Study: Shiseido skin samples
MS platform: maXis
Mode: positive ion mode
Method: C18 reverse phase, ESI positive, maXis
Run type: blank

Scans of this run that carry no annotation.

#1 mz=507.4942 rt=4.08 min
262.931,10;334.836,10;348.822,12;390.365,10;396.798,9;399.828,10;411.871,14;431.933,10;438.238,10;441.155,13;451.492,11;486.301,11;498.493,16;507.501,100

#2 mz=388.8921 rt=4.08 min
149.021,59;238.870,51;248.942,43;268.959,42;282.882,75;288.341,42;292.907,43;296.833,57;331.388,44;354.854,37;359.247,100;366.869,40;370.885,89;371.882,65

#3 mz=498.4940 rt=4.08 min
210.047,46;244.030,45;245.936,41;257.038,61;278.898,62;294.817,52;322.904,70;330.892,52;351.875,53;385.838,45;395.473,66;423.353,59;448.834,58;498.497,100

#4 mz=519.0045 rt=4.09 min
117.996,11;185.981,13;249.005,13;405.492,14;424.467,13;474.481,16;494.962,13;498.489,71;507.501,100;508.004,23;510.002,16;510.143,13;511.045,19;516.501,12

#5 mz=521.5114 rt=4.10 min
134.989,13;230.926,13;326.656,16;342.815,14;344.812,14;434.228,15;442.478,14;451.491,16;498.498,70;498.990,33;500.961,16;507.502,100;508.010,17;518.991,15

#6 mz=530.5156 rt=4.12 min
131.001,36;150.965,31;271.928,25;274.844,25;313.210,27;417.859,25;474.505,26;475.038,23;498.493,31;498.995,23;501.283,23;507.503,100;510.494,38;528.499,24

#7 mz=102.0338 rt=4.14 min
79.016,89;81.516,42;88.023,100;99.530,47

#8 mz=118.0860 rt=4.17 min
115.503,12;118.087,100

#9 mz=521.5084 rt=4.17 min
256.877,12;275.861,15;355.424,13;396.846,18;419.827,14;453.945,16;463.025,18;464.819,14;470.784,12;498.489,29;498.988,29;499.512,13;507.497,100;508.007,20

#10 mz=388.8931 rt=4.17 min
149.022,34;290.891,31;300.905,35;310.905,44;311.879,29;314.851,53;315.907,28;329.882,30;334.865,31;342.362,42;352.868,29;387.235,35;387.270,31;388.896,100

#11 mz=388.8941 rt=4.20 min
254.877,27;263.877,25;280.924,23;292.903,40;294.911,18;332.921,29;343.243,20;345.148,26;348.347,21;368.056,23;368.873,47;370.896,25;385.880,20;388.899,100

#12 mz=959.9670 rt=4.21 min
198.984,8;355.927,5;465.396,11;523.950,5;598.784,8;622.710,9;650.714,2;664.409,13;810.670,3;813.696,3;864.808,3;883.863,6;921.991,4;959.972,100

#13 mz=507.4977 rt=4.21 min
321.928,15;338.898,16;342.910,14;353.868,15;391.368,13;392.446,21;413.932,12;433.942,15;443.336,18;483.009,12;491.801,14;498.478,36;499.509,15;507.496,100

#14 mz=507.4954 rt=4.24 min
255.015,13;258.966,19;277.860,14;299.922,18;321.923,10;344.863,11;358.884,14;395.478,24;395.907,11;436.378,11;442.483,18;451.321,13;498.500,42;507.499,100

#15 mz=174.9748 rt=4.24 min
134.974,33;148.015,31;156.967,100

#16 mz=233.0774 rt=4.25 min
115.005,16;149.132,41;213.918,29;215.982,15;233.078,100

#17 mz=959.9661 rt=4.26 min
433.273,8;452.014,5;453.818,5;508.011,8;578.748,6;700.706,7;719.824,4;762.668,7;808.687,6;818.646,6;845.622,7;940.861,5;958.047,6;959.967,100

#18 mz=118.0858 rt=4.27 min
100.021,4;118.087,100

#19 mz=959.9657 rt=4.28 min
83.024,11;403.947,8;654.189,6;677.984,7;723.488,8;779.688,4;837.476,6;839.191,6;843.142,7;891.603,6;895.104,8;933.356,3;957.983,8;959.958,100

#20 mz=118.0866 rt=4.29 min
82.013,15;118.087,100

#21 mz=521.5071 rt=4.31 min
247.929,28;300.905,32;348.873,25;349.006,24;386.010,21;424.825,21;433.940,23;448.908,21;498.500,100;507.493,96;508.018,29;516.508,26;517.991,26;519.021,47

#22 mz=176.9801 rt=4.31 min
106.988,35;176.980,100

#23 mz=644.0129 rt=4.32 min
230.937,98;233.988,82;414.301,100;428.849,69;438.851,75;446.037,82;495.811,77;518.831,76;538.274,96;588.794,76;593.210,89;624.767,87;626.763,85;628.833,81

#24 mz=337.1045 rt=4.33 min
101.061,15;231.888,22;233.901,4;245.871,12;300.886,13;309.902,9;315.888,11;319.280,11;320.894,10;335.237,10;337.107,100

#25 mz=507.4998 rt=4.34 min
175.991,25;232.935,37;269.919,26;330.965,26;350.990,26;392.765,27;395.841,27;452.797,25;466.827,49;473.496,24;493.017,24;498.493,100;505.861,29;507.495,76

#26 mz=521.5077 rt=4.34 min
95.010,26;280.070,18;331.223,18;404.493,25;421.833,21;431.942,19;457.377,19;464.019,27;464.819,26;498.490,40;507.504,100;507.995,23;508.503,19;519.522,22

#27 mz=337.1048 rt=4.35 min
117.094,14;248.826,11;258.891,8;295.882,8;299.192,10;308.909,12;320.882,8;323.951,10;329.891,13;335.237,8;337.106,100

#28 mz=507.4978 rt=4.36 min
114.086,21;175.984,19;285.073,19;348.992,22;390.393,18;411.927,21;418.336,20;433.824,16;433.953,16;440.787,30;454.968,18;464.878,18;498.491,100;507.505,66

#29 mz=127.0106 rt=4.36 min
84.960,100;99.002,74;107.985,85

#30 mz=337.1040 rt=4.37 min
105.094,1;224.901,2;250.947,8;253.950,5;263.886,7;274.896,3;317.200,3;319.134,3;330.750,5;333.795,2;335.274,5;335.376,6;337.104,100

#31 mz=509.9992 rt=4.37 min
175.994,17;257.916,13;321.930,14;334.330,14;373.169,14;377.978,14;437.815,14;439.794,14;442.487,25;448.854,13;467.804,14;498.494,100;507.500,73;507.998,23

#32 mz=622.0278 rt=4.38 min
113.074,9;331.372,8;331.965,9;359.870,7;388.845,10;399.352,8;437.845,7;471.781,8;474.284,8;539.998,11;541.021,7;558.005,8;596.462,10;622.031,100

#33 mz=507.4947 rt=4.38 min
119.015,8;247.942,8;260.952,8;265.944,10;334.316,9;395.484,24;421.818,9;451.946,10;479.809,16;481.464,12;498.398,13;498.499,25;505.330,9;507.502,100

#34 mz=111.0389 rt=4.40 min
79.016,35;80.015,40;82.021,6;88.023,100;92.080,11;98.031,43;102.000,35

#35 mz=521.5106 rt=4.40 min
214.924,22;247.934,35;324.841,22;348.988,20;415.847,20;435.855,22;451.486,34;470.884,22;483.837,24;492.819,18;498.492,100;502.597,21;507.499,98;508.002,79

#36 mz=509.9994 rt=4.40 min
228.919,16;229.934,12;358.852,14;368.311,13;387.849,16;389.861,15;406.451,21;451.490,24;451.949,13;470.905,14;486.801,13;498.489,95;507.502,100;508.002,24

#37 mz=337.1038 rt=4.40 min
185.037,16;185.903,22;221.919,11;224.938,21;280.882,19;293.916,13;335.181,13;337.105,100

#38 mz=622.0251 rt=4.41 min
210.960,51;227.924,53;227.956,71;245.937,55;329.956,62;364.362,76;393.979,71;407.852,100;415.977,76;494.988,51;498.927,67;536.320,66;539.999,76;545.309,57

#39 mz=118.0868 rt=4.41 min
118.087,100;118.293,4

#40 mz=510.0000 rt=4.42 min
414.845,11;451.488,10;454.955,9;466.317,10;467.487,10;474.817,9;498.493,56;498.998,11;499.133,9;499.497,8;502.762,11;507.495,100;507.996,40;510.000,11

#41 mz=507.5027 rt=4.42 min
175.984,11;177.977,10;178.999,10;284.877,13;312.833,11;323.172,8;337.838,9;378.883,11;409.219,10;453.936,14;480.498,14;490.010,8;498.999,25;507.496,100

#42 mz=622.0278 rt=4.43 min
84.020,8;242.893,11;334.340,10;347.018,9;352.961,12;398.351,15;422.833,9;455.859,10;469.270,15;521.911,13;529.044,10;540.017,12;554.312,9;622.026,100

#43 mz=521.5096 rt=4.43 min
250.907,11;310.917,15;320.920,13;331.890,14;367.367,18;419.840,12;473.166,14;498.488,43;498.993,15;499.142,15;507.501,100;508.010,41;509.512,14;509.877,15

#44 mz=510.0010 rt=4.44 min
210.989,11;299.932,10;339.860,14;430.328,11;451.491,35;463.807,12;471.293,10;480.497,13;489.674,14;498.485,34;498.986,23;507.492,100;507.998,22;508.490,12

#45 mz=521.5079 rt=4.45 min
263.946,33;322.852,23;330.856,25;367.972,26;395.479,27;448.838,28;492.815,30;498.489,100;499.119,26;499.484,34;499.978,26;507.501,92;507.914,23;517.015,29

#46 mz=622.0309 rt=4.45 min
185.949,7;225.940,8;329.959,7;362.373,10;377.277,7;384.235,10;393.973,7;417.294,7;540.032,7;555.764,6;556.275,8;566.985,7;603.419,8;622.031,100

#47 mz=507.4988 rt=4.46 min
380.802,11;393.438,19;395.937,12;412.460,11;431.960,11;451.484,14;453.945,13;458.997,12;480.486,21;498.488,40;498.989,22;501.799,16;502.669,10;507.502,100

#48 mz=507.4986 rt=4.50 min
99.990,16;245.932,18;250.907,14;280.947,22;319.940,29;348.849,15;421.203,14;424.472,24;451.495,28;453.943,26;454.833,15;498.494,59;498.996,22;507.496,100

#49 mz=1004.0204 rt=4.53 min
86.093,21;604.060,12;612.872,13;710.302,9;726.744,9;779.885,11;910.660,12;929.556,12;934.001,10;943.998,100;944.983,22;945.059,18;946.003,9;946.252,12

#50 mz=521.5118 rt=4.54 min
95.010,12;145.100,13;228.908,12;229.007,16;321.924,20;369.782,11;431.948,11;433.950,18;438.837,12;438.915,12;451.492,14;498.493,61;507.496,100;508.002,26

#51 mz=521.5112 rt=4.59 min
236.900,18;252.946,20;319.927,20;322.881,26;324.946,18;360.970,23;405.483,19;451.484,21;498.504,52;499.496,25;507.501,100;508.022,21;508.528,20;516.499,37

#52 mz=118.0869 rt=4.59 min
100.025,7;118.088,100

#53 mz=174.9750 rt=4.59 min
157.960,100

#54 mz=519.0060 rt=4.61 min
399.332,14;404.485,16;436.933,14;498.488,55;499.001,23;499.484,16;507.499,100;507.993,38;508.497,16;510.007,16;510.819,14;516.514,24;517.000,17;519.004,18

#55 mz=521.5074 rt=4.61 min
166.931,37;303.886,28;319.004,35;378.905,30;442.667,28;453.002,32;476.991,32;488.819,28;494.321,29;498.492,75;499.487,32;507.497,100;508.651,32;509.996,40

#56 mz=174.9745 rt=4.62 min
130.044,27;138.962,18;163.024,22;169.949,18;174.972,100

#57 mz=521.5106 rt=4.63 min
195.969,14;292.906,11;306.872,11;307.836,13;361.369,12;367.400,23;451.485,15;472.487,14;497.979,14;506.528,11;507.500,100;508.002,16;509.497,18;516.502,11

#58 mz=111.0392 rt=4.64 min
74.931,75;87.017,100;88.025,88;95.991,68;97.029,99;100.012,65

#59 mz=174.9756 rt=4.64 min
136.957,5;156.962,17;158.007,20;158.973,15;174.972,100

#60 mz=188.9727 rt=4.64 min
152.956,74;188.973,100
